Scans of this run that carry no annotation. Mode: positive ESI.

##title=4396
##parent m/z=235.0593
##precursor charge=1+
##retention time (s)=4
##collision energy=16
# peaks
[124.1114,21] [129.0543,23]
[134.1134,38] [141.1022,18]
[158.0519,78] [160.1300,28]
[206.0726,17] [216.0715,29]
[217.0471,104] [217.1027,8]
[235.0593,999]

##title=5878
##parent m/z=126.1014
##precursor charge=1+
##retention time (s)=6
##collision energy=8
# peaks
[125.0831,52] [126.0403,34]
[126.1017,999] [126.3124,14]

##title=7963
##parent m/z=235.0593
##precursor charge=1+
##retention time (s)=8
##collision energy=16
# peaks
[102.0919,36] [116.0446,33]
[116.0704,98] [135.0136,22]
[135.0908,67] [136.0870,40]
[138.9366,15] [150.1015,89]
[156.9596,111] [175.1504,92]
[176.0785,24] [186.1828,53]
[205.0866,61] [235.0596,999]

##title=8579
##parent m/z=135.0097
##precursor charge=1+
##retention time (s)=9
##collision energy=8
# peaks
[105.0001,65] [105.9994,32]
[106.9913,55] [107.0159,48]
[110.0314,11] [119.0306,32]
[121.0857,46] [135.0092,999]

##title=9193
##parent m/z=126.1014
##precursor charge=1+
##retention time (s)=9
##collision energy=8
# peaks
[125.0708,23] [125.0961,13]
[126.0581,11] [126.1010,999]

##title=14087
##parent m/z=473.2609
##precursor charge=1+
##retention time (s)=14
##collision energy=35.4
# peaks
[121.0300,382] [124.0762,455]
[131.0697,691] [141.1193,769]
[165.0902,381] [171.1363,382]
[174.0279,517] [178.0478,448]
[185.0252,533] [187.1106,795]
[191.0907,635] [201.1265,761]
[228.1984,999] [260.0220,557]
[283.2592,539] [302.0236,634]
[305.1304,397] [306.1228,967]
[308.1614,476] [312.0613,462]
[336.1276,447] [389.1619,466]
[395.6746,811] [419.9323,595]
[442.0947,479] [444.1547,555]
[456.1841,638] [471.2428,603]

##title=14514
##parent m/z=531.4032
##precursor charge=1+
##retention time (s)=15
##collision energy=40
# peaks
[104.9991,999] [111.0420,36]
[111.1154,39] [114.1275,49]
[115.0185,81] [119.0849,96]
[121.0261,39] [123.1194,34]
[126.0763,44] [133.0634,90]
[133.0836,39] [140.1400,30]
[143.0131,51] [159.0007,32]
[161.0167,30] [162.1324,33]
[163.1095,34] [190.0903,44]
[202.1064,32] [237.9375,45]
[246.1141,43] [277.2135,32]
[329.2067,33] [471.2276,32]
[475.3124,48] [529.2411,38]

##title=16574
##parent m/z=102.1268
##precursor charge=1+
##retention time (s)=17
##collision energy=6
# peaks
[101.9231,19] [102.0884,19]
[102.1263,999]

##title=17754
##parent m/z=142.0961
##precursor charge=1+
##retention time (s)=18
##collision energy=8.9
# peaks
[101.0672,108] [103.0529,155]
[116.0570,73] [125.0669,53]
[125.1020,20] [142.0952,999]

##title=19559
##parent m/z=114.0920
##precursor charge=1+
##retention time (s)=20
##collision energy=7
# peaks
[113.0887,45] [113.1042,193]
[114.0907,999] [114.1004,498]
[114.1255,180]

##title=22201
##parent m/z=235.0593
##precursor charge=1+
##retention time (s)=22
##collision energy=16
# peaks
[131.0137,35] [143.0824,55]
[145.0933,25] [157.0639,25]
[160.1304,32] [194.9742,27]
[217.0473,60] [218.0488,42]
[235.0584,999]

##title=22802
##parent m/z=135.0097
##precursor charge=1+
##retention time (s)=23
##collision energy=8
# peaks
[104.9993,97] [107.0131,66]
[107.0562,14] [116.1079,23]
[135.0089,999]

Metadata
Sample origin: Homo sapiens
MS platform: Agilent 6550 QTOF
Run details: clinical group: unexplained infertility; method: HILIC positive mode; material: follicular fluid; sample source: Follicular fluid; fertility status: UI
Title: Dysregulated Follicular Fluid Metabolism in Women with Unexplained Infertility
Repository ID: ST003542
